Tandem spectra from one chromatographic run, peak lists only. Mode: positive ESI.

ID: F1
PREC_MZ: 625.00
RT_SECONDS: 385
        m/z Abundance %
   114.0914          21
   115.0547          13
   128.0628          15
   149.0236          13
   152.0623          13
   165.0704          13
   189.0908          20
   197.0966          14
   207.0674          13
   211.1122          87
   212.1151          13
   236.1442          18
   253.1177          18
   254.1915          13
   258.2224          17
   265.1590          19
   266.1907          15
   270.2218          19
   272.2377          24
   279.1570          13
   280.2063          14
   283.1689          17
   291.1564          15
   293.1693          17
   313.1806          20
   335.1828          13
   351.1606          28
   353.1725         100
   354.1764          20
   365.1946          14
   366.2428          58
   367.2468          14
   387.2139          16
   423.2623          37
   441.2099          53
   493.1686          24

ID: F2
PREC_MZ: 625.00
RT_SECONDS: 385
        m/z Abundance %
   114.0918          16
   115.0545           9
   128.0628          12
   141.0706           9
   152.0623          11
   155.0856           9
   165.0702          10
   189.0908          17
   197.0962          14
   207.0658           9
   211.1120          63
   212.1156          10
   253.1164          14
   254.1908           9
   258.2224          13
   265.1579          17
   266.1909          12
   270.2219          12
   272.2374          15
   279.1589          11
   280.2066          19
   283.1700          14
   291.1571          10
   293.1700          12
   295.1707          10
   313.1808          15
   351.1599          27
   353.1726          86
   354.1768          18
   366.2426         100
   367.2457          26
   423.2626          38
   424.2666          11
   441.2101          18
   493.1696          14
   601.3185          10

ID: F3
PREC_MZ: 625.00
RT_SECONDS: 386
        m/z Abundance %
    91.0545           6
   114.0914          10
   115.0546           6
   128.0626           7
   152.0623           7
   153.0687           6
   165.0708           7
   189.0913          10
   197.0963           9
   211.1120          47
   212.1163           8
   253.1172          10
   254.1911           6
   258.2223           9
   265.1583          11
   266.1911          10
   270.2218           8
   272.2374           7
   279.1573           7
   280.2062          17
   283.1699           8
   291.1573           6
   293.1709           9
   295.1681           6
   312.1950           8
   313.1833          11
   351.1595          17
   353.1727          55
   354.1763          11
   366.2430         100
   367.2464          26
   423.2628          25
   424.2662           7
   441.2115           6
   493.1696           6
   601.3202          16

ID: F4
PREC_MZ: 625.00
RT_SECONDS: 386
        m/z Abundance %
    91.0546           5
   105.0708           5
   114.0917           9
   115.0541           5
   123.0807           5
   128.0627           6
   152.0626           6
   153.0692           5
   165.0703           5
   189.0906           7
   196.0890           5
   197.0969           8
   211.1122          57
   212.1161          10
   253.1194          11
   254.1910           6
   258.2220           8
   265.1594           7
   266.1917           9
   270.2223           8
   271.1335           7
   279.1595           8
   280.2061          15
   293.1709           8
   312.1962          10
   313.1833           9
   335.1824           6
   351.1585          11
   353.1726          48
   354.1765          10
   366.2430         100
   367.2462          25
   423.2628          17
   444.2010           6
   601.3202          21
   602.3234           6

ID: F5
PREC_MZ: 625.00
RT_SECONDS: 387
        m/z Abundance %
   114.0917          11
   123.0805           6
   152.0626           8
   153.0691           8
   165.0705           7
   196.0888           8
   197.0956           7
   211.1124         100
   212.1155          17
   253.1214          17
   254.1913           7
   258.2220           9
   266.1924          10
   270.2219          10
   271.1334          13
   279.1590           9
   280.1454           8
   280.2064          15
   281.1505           7
   293.1716           9
   295.1666           6
   312.1956          15
   313.1817          10
   335.1817           9
   347.1839           6
   351.1633          10
   353.1729          57
   354.1764          11
   366.2430          93
   367.2455          23
   377.1926           6
   421.2212           8
   423.2599          13
   444.2011           9
   601.3195          26
   602.3234           8

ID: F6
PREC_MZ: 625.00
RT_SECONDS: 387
        m/z Abundance %
   114.0919           9
   149.0241           6
   152.0627           7
   153.0698           7
   165.0696           5
   196.0890           8
   197.0957           5
   207.0663           5
   211.1122         100
   212.1158          16
   225.1274           5
   253.1229          16
   254.1900           5
   256.2253           5
   258.2222           7
   266.1926           7
   270.2217           8
   271.1338          13
   279.1577           6
   280.1462           8
   280.2069           8
   281.1532           7
   282.2418           7
   293.1718           6
   312.1966          12
   313.1841           9
   335.1824           7
   353.1729          48
   354.1756           9
   366.2431          41
   367.2454          11
   407.2068           5
   421.2206           5
   423.2559           6
   444.2007           6
   601.3195          15

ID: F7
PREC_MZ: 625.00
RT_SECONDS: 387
        m/z Abundance %
   112.1125           5
   114.0915           9
   119.0861           4
   123.0812           5
   149.0237           9
   152.0628           8
   153.0697           6
   165.0702           5
   196.0891           8
   207.0659           5
   211.1122         100
   212.1156          17
   225.1286           6
   253.1230          16
   254.1909           5
   258.2216           8
   266.1923           7
   268.2074           5
   270.2220           7
   271.1338          13
   279.1580           5
   280.1442           7
   280.2059           6
   281.1523           7
   282.2412           8
   312.1966          11
   313.1844           9
   335.1824           8
   347.1820           5
   353.1727          43
   354.1754           9
   366.2423          19
   367.2458           5
   377.1960           5
   421.2189           6
   601.3201           9

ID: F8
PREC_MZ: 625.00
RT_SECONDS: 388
        m/z Abundance %
   112.1124           7
   114.0916          11
   119.0862           6
   123.0811           7
   149.0238          13
   152.0626           8
   153.0699           7
   165.0703           7
   196.0897           8
   207.0664           7
   211.1124         100
   212.1158          16
   253.1230          16
   254.1902           8
   258.2219          11
   266.1910           8
   268.2070           6
   270.2219          12
   271.1335          13
   280.1445           7
   280.2075           7
   281.1507           6
   282.2415           9
   299.2013           7
   311.2007           9
   312.1968          14
   313.1843          10
   335.1826          10
   347.1829           7
   353.1730          44
   354.1771           9
   365.1946           6
   366.2428          10
   407.2044           6
   421.2226           8
   523.3539           6

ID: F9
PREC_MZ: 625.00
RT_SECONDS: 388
        m/z Abundance %
   112.1128          10
   114.0919          17
   123.0808          10
   149.0237          19
   152.0631           9
   165.0708           8
   196.0900           9
   207.0660           9
   211.1123         100
   212.1158          16
   225.1280           8
   253.1232          16
   254.1913          15
   258.2224          16
   266.1913          12
   268.2068          10
   270.2219          17
   271.1337          10
   280.2073           8
   281.1903          10
   282.2422           8
   299.2007          16
   311.2012          13
   312.1977          20
   313.1832          13
   335.1824          15
   347.1836          10
   353.1734          42
   354.1764           8
   365.1934          13
   377.1942           8
   379.2092           8
   407.2059           9
   421.2220          10
   483.2365          15
   523.3523          15

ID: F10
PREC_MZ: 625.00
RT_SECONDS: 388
        m/z Abundance %
   112.1128          15
   114.0918          24
   119.0859          12
   123.0809          15
   149.0241          25
   152.0626          13
   165.0703          11
   207.0661          14
   211.1122         100
   212.1166          18
   253.1228          15
   254.1918          22
   258.2221          24
   266.1931          20
   268.2071          17
   270.2216          26
   280.2058          13
   281.1911          21
   299.2006          37
   305.1717          13
   311.1990          17
   312.1972          35
   313.1847          24
   335.1828          23
   347.1830          17
   353.1723          34
   365.1941          23
   377.1959          12
   378.2810          12
   379.2090          14
   391.2083          13
   407.2050          13
   421.2199          13
   483.2360          33
   523.3527          29
   571.1804          20

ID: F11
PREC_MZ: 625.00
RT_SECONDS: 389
        m/z Abundance %
    91.0544          15
   112.1125          20
   114.0919          35
   123.0806          19
   149.0239          27
   152.0629          15
   165.0713          17
   207.0663          19
   211.1123         100
   212.1159          18
   254.1913          30
   258.2217          32
   266.1920          29
   268.2073          21
   270.2216          36
   279.0940          16
   281.1912          28
   296.2000          15
   299.2005          48
   305.1731          22
   312.1965          55
   313.1865          30
   324.2324          16
   335.1830          29
   347.1835          22
   353.1738          28
   365.1935          26
   377.1951          15
   378.2793          25
   379.2096          16
   391.2108          16
   407.2047          18
   421.2206          18
   483.2360          40
   523.3519          31
   571.1786          35

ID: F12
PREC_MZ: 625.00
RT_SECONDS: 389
        m/z Abundance %
    91.0546          20
   112.1127          23
   114.0915          39
   115.0552          19
   123.0808          23
   128.0637          21
   149.0238          33
   207.0663          27
   208.1123          20
   211.1122          98
   254.1909          38
   258.2214          36
   266.1924          37
   268.2068          23
   270.2219          44
   281.1903          22
   299.2009          42
   305.1724          27
   312.1963         100
   313.1892          42
   324.2333          25
   329.1371          29
   335.1813          33
   347.1834          26
   353.1745          20
   365.1948          26
   378.2796          31
   379.2072          19
   391.2094          21
   407.2066          20
   408.2520          23
   421.2213          20
   455.2250          38
   483.2369          33
   523.3517          19
   571.1785          40

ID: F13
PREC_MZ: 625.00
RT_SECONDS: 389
        m/z Abundance %
    91.0541          16
   112.1121          14
   114.0914          25
   115.0546          15
   123.0807          15
   128.0630          17
   149.0237          29
   152.0627          14
   165.0691          14
   207.0661          19
   211.1122          62
   254.1908          26
   258.2220          24
   266.1918          20
   268.2077          13
   270.2218          28
   299.2018          17
   305.1721          16
   312.1963         100
   313.1939          31
   324.2322          15
   329.1369          36
   335.1828          22
   341.1716          14
   347.1830          17
   365.1947          15
   367.1531          14
   378.2787          16
   407.2054          12
   408.2537          24
   421.2203          16
   455.2257          61
   483.2342          13
   520.3724          19
   531.3217          25
   571.1788          15

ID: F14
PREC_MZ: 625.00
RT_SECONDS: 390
        m/z Abundance %
    91.0541          15
   112.1124          11
   114.0915          20
   115.0545          15
   123.0804          11
   128.0632          13
   149.0235          35
   152.0622          12
   207.0666          20
   211.1119          58
   254.1909          20
   258.2219          20
   266.1917          19
   270.2217          24
   279.0938          11
   279.1587          13
   280.2068          11
   305.1728          12
   312.1958         100
   313.1925          33
   329.1361          42
   335.1842          16
   341.1721          14
   347.1830          15
   364.2633          11
   367.1515          15
   385.1637          14
   391.2087          11
   407.2043          11
   408.2535          26
   421.2200          13
   455.2251          71
   456.2288          16
   520.3719          16
   531.3215          31
   532.3258          11

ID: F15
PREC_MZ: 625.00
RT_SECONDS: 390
        m/z Abundance %
    91.0547          16
   114.0918          23
   115.0546          17
   123.0812          14
   128.0627          17
   149.0237          53
   152.0624          16
   153.0688          15
   165.0705          14
   193.0502          15
   197.0964          14
   207.0664          26
   211.1119          76
   254.1909          18
   258.2220          20
   266.1930          20
   270.2221          26
   279.1644          24
   297.0396          15
   312.1961         100
   313.1925          32
   329.1368          52
   335.1834          18
   337.1787          21
   341.0658          19
   341.1723          15
   347.1826          18
   351.1609          26
   364.2641          15
   367.1526          18
   385.1629          17
   408.2539          35
   439.0993          19
   455.2257          77
   456.2285          17
   531.3210          36

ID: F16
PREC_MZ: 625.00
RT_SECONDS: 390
        m/z Abundance %
    91.0546          23
   105.0709          17
   114.0917          27
   115.0550          20
   128.0628          20
   149.0239          71
   152.0623          20
   153.0694          18
   193.0502          20
   197.0965          17
   207.0662          32
   211.1122         100
   254.1914          20
   258.2222          23
   265.1084          16
   266.1915          19
   270.2224          31
   279.1655          39
   297.0404          22
   312.1963          85
   313.1912          33
   329.1364          65
   335.1833          20
   337.1776          35
   341.0663          32
   347.1835          18
   351.1592          41
   364.2644          17
   367.1522          17
   385.1634          19
   408.2538          41
   439.1001          31
   453.0798          16
   455.2259          62
   461.1428          17
   531.3219          29

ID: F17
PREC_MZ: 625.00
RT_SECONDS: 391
        m/z Abundance %
    91.0543          22
   105.0706          14
   114.0919          24
   115.0545          18
   119.0862          15
   123.0807          16
   128.0630          18
   149.0237          58
   152.0623          17
   153.0680          15
   165.0709          16
   193.0502          17
   197.0958          18
   207.0658          28
   211.1121         100
   212.1166          15
   254.1915          17
   258.2223          20
   265.1092          15
   266.1907          20
   270.2221          28
   279.1660          38
   312.1964          48
   313.1053          17
   329.1361          64
   335.1807          18
   337.1775          35
   341.0664          25
   347.1834          18
   351.1599          37
   385.1638          15
   408.2530          30
   439.1001          24
   455.2247          29
   461.1419          16
   531.3205          14

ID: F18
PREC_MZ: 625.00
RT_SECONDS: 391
        m/z Abundance %
    91.0544          24
   105.0343          15
   114.0917          28
   115.0545          17
   119.0861          15
   123.0811          16
   128.0629          17
   149.0236          48
   152.0622          17
   153.0692          17
   165.0707          15
   207.0664          29
   211.1119         100
   212.1151          16
   254.1917          19
   258.2222          20
   265.1077          16
   266.1911          21
   270.2220          30
   279.1656          36
   280.2061          16
   312.1962          23
   313.1049          23
   313.1856          21
   329.1365          63
   335.1823          19
   337.1771          31
   341.0655          16
   347.1823          15
   351.1605          29
   365.1924          17
   407.2048          15
   408.2520          22
   421.2200          15
   439.1005          16
   461.1418          15

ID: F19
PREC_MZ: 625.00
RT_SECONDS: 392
        m/z Abundance %
    91.0545          24
   105.0337          14
   105.0704          14
   114.0920          30
   115.0551          16
   119.0854          16
   123.0810          16
   128.0624          15
   149.0240          43
   152.0629          17
   153.0683          14
   201.0474          13
   207.0660          31
   211.1122         100
   212.1150          16
   227.1071          13
   254.1911          21
   258.2220          22
   265.1090          19
   266.1922          23
   270.2223          30
   279.1617          29
   280.2057          36
   313.1055          28
   313.1812          18
   329.1364          52
   335.1795          19
   337.1791          25
   347.1840          19
   351.1609          17
   363.1796          14
   365.1932          23
   379.2121          14
   407.2060          14
   408.2520          14
   461.1425          17

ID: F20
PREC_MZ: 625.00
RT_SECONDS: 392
        m/z Abundance %
    91.0542          19
   114.0914          33
   115.0544          15
   119.0852          14
   123.0805          17
   128.0632          15
   149.0237          50
   207.0660          44
   211.1120         100
   212.1156          16
   227.1063          17
   229.0478          17
   254.1910          22
   258.2224          24
   265.1085          25
   266.1924          23
   268.2079          15
   270.2216          29
   279.1594          24
   280.2059          64
   281.2090          15
   295.1703          20
   303.1572          14
   313.1049          23
   313.1811          17
   329.1367          33
   335.1804          19
   347.1822          17
   365.1945          26
   379.2076          16
   391.2084          15
   407.2045          14
   421.2189          15
   453.1148          16
   461.1421          26
   520.3719          22

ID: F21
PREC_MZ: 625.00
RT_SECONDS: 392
        m/z Abundance %
    91.0544          15
   114.0916          32
   119.0856          13
   123.0809          15
   149.0234          50
   207.0660          55
   211.1117         100
   212.1157          16
   227.1073          17
   229.0472          20
   254.1912          19
   258.2219          20
   265.1081          30
   266.1924          17
   268.2063          13
   270.2216          23
   279.1597          16
   280.2063          74
   281.2090          17
   294.2206          12
   295.1697          20
   303.1569          13
   313.1056          15
   313.1820          16
   329.1374          14
   335.1769          19
   347.1832          16
   363.1774          13
   365.1940          24
   379.2107          12
   391.2093          12
   407.2064          14
   421.2214          14
   453.1156          22
   461.1422          36
   520.3724          21

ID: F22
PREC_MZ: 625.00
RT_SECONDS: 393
        m/z Abundance %
    91.0546          11
   114.0918          27
   123.0805          11
   149.0236          45
   152.0623          10
   197.0954          12
   207.0658          46
   211.1119         100
   212.1156          16
   227.1067          12
   229.0473          18
   252.1744          10
   254.1905          15
   258.2214          16
   265.1078          28
   266.1929          14
   268.2072          12
   270.2214          21
   279.1587          13
   280.2062          56
   281.2089          13
   294.2207          11
   295.1689          20
   303.1574          10
   313.1808          15
   335.1752          16
   347.1826          12
   363.1794          12
   365.1932          18
   379.2094          10
   380.2575          11
   407.2047          10
   421.2191          13
   453.1165          22
   461.1424          42
   520.3713          16

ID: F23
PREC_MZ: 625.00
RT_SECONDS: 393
        m/z Abundance %
   114.0917          22
   123.0811           9
   149.0236          32
   152.0630          11
   153.0690           8
   165.0700           9
   196.0882           9
   197.0967          28
   207.0658          33
   211.1121         100
   212.1150          16
   225.0911          20
   229.0476          12
   254.1911          11
   258.2214          12
   265.1078          26
   266.1921          10
   268.2066          10
   270.2221          15
   277.1584           9
   280.2061          36
   285.1843          16
   295.1693          20
   313.1803          20
   335.1689          14
   347.1846          10
   353.1736          20
   363.1790           9
   365.1935          11
   380.2585          70
   381.2609          19
   421.2204           9
   453.1165          15
   461.1422          40
   462.1462           8
   520.3715           8

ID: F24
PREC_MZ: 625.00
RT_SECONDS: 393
        m/z Abundance %
   114.0916           6
   149.0235           7
   152.0618           4
   153.0685           4
   196.0886           3
   197.0961          22
   198.1006           4
   207.0656           9
   211.1119          36
   212.1152           6
   225.0913          17
   254.1910           3
   258.2219           3
   265.1077           8
   266.1916           4
   268.2066           4
   270.2212           4
   280.2063          14
   285.1848          15
   295.1697           8
   313.1805          13
   315.1611           4
   335.1659           4
   352.2268           5
   353.1727          17
   354.1764           3
   357.1675           7
   365.1925           3
   380.2582         100
   381.2613          27
   382.2644           3
   461.1417          12

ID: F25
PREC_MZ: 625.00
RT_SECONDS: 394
        m/z Abundance %
   114.0916           5
   128.0625           3
   149.0238           5
   152.0620           5
   153.0692           5
   197.0964          35
   198.1004           6
   207.0662           6
   211.1119          29
   212.1149           4
   225.0914          27
   226.0942           4
   265.1084           6
   266.1913           3
   267.1759           3
   268.2059           3
   270.2216           3
   280.2064          22
   281.2092           4
   285.1853          23
   286.1885           4
   295.1693           7
   313.1801          19
   314.1839           4
   315.1609           4
   335.1673           4
   352.2262           7
   353.1725          27
   354.1761           5
   357.1670          15
   380.2581         100
   381.2624          24
   382.2661           3
   461.1418           9

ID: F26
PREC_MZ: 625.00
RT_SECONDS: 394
        m/z Abundance %
   197.0965          15
   211.1120           8
   225.0915          12
   280.2063          13
   285.1855          10
   313.1804           7
   352.2268           3
   353.1727          11
   357.1676           9
   380.2587         100
   381.2606          24

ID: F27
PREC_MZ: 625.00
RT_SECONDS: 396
        m/z Abundance %
   114.0916          10
   149.0235           6
   197.0966           3
   207.0655           7
   211.1119           4
   215.0715           4
   252.1738           3
   254.1921           3
   265.1075           8
   266.1937           5
   268.2065           3
   270.2217           5
   280.2064           9
   282.2224          20
   283.2280           5
   284.2321           4
   323.1830           5
   329.1753           4
   357.1675           4
   369.1670           6
   373.2199           6
   379.2079           5
   380.2585         100
   381.2615          26
   382.2636           3
   402.3364          10
   416.3157          10
   461.1418          13
   598.4413           6
   620.4242          22
   621.4272           8

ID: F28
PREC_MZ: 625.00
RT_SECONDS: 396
        m/z Abundance %
   114.0919          25
   123.0809           7
   149.0235          14
   207.0658          17
   211.1120          11
   236.1444           7
   252.1752          12
   254.1905           7
   258.2220           7
   265.1074          21
   266.1938          13
   268.2078           9
   270.2211          12
   272.2380           8
   280.2071          15
   282.2230          55
   283.2286          14
   284.2316           7
   303.1582           7
   305.1721           7
   323.1823          11
   349.1995           7
   369.1665           9
   373.2190          17
   379.2098          14
   380.2589         100
   381.2610          25
   394.2737          11
   402.3365          12
   416.3163          17
   421.2201           7
   461.1421          31
   521.3360          14
   598.4436          12
   620.4245          42
   621.4273          14

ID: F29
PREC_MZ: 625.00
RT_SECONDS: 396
        m/z Abundance %
   114.0916          59
   123.0805          17
   149.0238          36
   207.0659          43
   211.1111          23
   236.1437          28
   252.1751          38
   254.1922          20
   258.2221          19
   265.1076          43
   266.1937          38
   268.2064          26
   270.2212          33
   272.2373          25
   279.0944          17
   279.1603          17
   280.2056          25
   282.2221         100
   283.2292          26
   305.1725          19
   312.1960          26
   323.1824          24
   349.1989          17
   373.2192          37
   379.2097          32
   380.2583          93
   381.2597          25
   382.2376          23
   394.2733          34
   416.3152          21
   421.2196          18
   461.1421          65
   521.3368          77
   522.3401          28
   620.4234          62
   621.4269          21

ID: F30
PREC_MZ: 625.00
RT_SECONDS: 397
        m/z Abundance %
   112.1123          16
   114.0915          53
   119.0854          15
   123.0808          18
   149.0236          34
   207.0659          38
   211.1118          24
   236.1441          36
   252.1754          38
   254.1917          18
   258.2223          18
   265.1080          34
   266.1927          28
   268.2062          23
   270.2217          32
   272.2376          28
   279.1604          20
   280.2066          26
   282.2225          56
   284.2329          18
   305.1735          16
   312.1961          35
   323.1813          21
   349.1994          16
   361.2403          19
   373.2196          31
   376.2638          22
   379.2085          27
   380.2574          35
   382.2385          18
   394.2732          29
   421.2202          19
   461.1418          46
   521.3370         100
   522.3409          32
   620.4236          40

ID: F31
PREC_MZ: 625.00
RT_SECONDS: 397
        m/z Abundance %
   114.0916          46
   123.0810          18
   149.0238          36
   207.0657          35
   211.1119          24
   236.1432          32
   252.1750          25
   254.1916          19
   258.2218          16
   265.1083          26
   266.1934          37
   268.2075          23
   270.2221          34
   272.2374          28
   279.1596          19
   280.2060          72
   282.2222          32
   294.1854          18
   305.1721          17
   312.1966          65
   323.1822          18
   349.1982          19
   361.2401          21
   373.2204          28
   376.2637          31
   379.2079          21
   380.2600          19
   394.2741          18
   397.3062          16
   421.2205          18
   461.1429          35
   483.1275          17
   521.3372         100
   522.3403          32
   620.4244          69
   621.4277          23

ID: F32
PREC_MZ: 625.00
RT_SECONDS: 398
        m/z Abundance %
   114.0919           9
   149.0237           6
   191.0734           4
   193.0894           4
   194.0970           8
   195.1028           4
   207.0656           6
   208.1121           5
   209.1208           5
   211.1100           5
   236.1438           5
   252.1761           4
   265.1080           4
   265.1820           7
   266.1921           9
   268.2080           4
   270.2216           6
   272.2371           5
   280.2064         100
   281.2092          24
   282.2184           6
   294.1849           5
   312.1963          35
   313.1967           9
   349.1990           4
   361.2393           4
   373.2191           4
   376.2637           5
   379.2097           4
   397.3067           5
   461.1419           5
   521.3371          13
   522.3408           4
   598.4420           5
   620.4243          27
   621.4271           9

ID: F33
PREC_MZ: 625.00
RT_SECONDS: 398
        m/z Abundance %
   114.0919           6
   149.0237           4
   180.0814           3
   190.0661           4
   191.0729           9
   192.0807           8
   193.0881           7
   194.0967          21
   195.1029           8
   196.1113           5
   207.0662           4
   208.1122          10
   209.1203           7
   211.1090           4
   250.1591           3
   264.1746           3
   265.1825          22
   266.1913          11
   270.2220           4
   272.2375           3
   280.2067         100
   281.2102          23
   282.2263           4
   294.1855           5
   312.1961          85
   313.1987          20
   397.3072           5
   461.1424           3
   521.3375           5
   598.4431           5
   620.4245          26
   621.4280           9

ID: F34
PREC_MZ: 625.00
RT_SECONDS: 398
        m/z Abundance %
   191.0731           5
   192.0803           4
   193.0881           3
   194.0964          11
   195.1023           4
   208.1122           4
   265.1825          11
   266.1898           4
   280.2064         100
   281.2094          21
   312.1961          40
   313.1989           9
   620.4243           5

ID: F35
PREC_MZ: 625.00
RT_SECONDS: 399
        m/z Abundance %
   194.0965           7
   265.1826           7
   280.2063         100
   281.2098          22
   312.1961          20
   313.1994           4

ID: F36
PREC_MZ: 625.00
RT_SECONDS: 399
        m/z Abundance %
   194.0968           5
   265.1829           5
   280.2065         100
   281.2092          22
   312.1964          24
   313.1992           4

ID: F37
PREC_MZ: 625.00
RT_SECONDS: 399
        m/z Abundance %
   194.0965           4
   265.1827           4
   280.2065         100
   281.2103          21
   312.1967          30
   313.2000           6

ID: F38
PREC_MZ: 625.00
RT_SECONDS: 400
        m/z Abundance %
   194.0967           3
   265.1827           3
   280.2064         100
   281.2095          21
   312.1962          40
   313.1985           7

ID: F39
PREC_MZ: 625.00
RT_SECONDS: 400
        m/z Abundance %
   280.2064         100
   281.2096          20
   312.1965          51
   313.1997          10

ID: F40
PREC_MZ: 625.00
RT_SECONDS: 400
        m/z Abundance %
   114.0917           4
   194.0968           5
   211.1114           4
   240.2329           6
   265.1826           6
   266.1913           4
   268.2081           3
   280.1669           5
   280.2063         100
   281.2096          22
   282.2181           3
   312.1964          83
   313.1989          18
   366.2799           4
   447.2926           7

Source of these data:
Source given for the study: cover crops
Method: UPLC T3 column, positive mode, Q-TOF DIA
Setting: hydroponic
Material: root exudate
Study: CoverCrop RootExudates LCMS/MS DIA
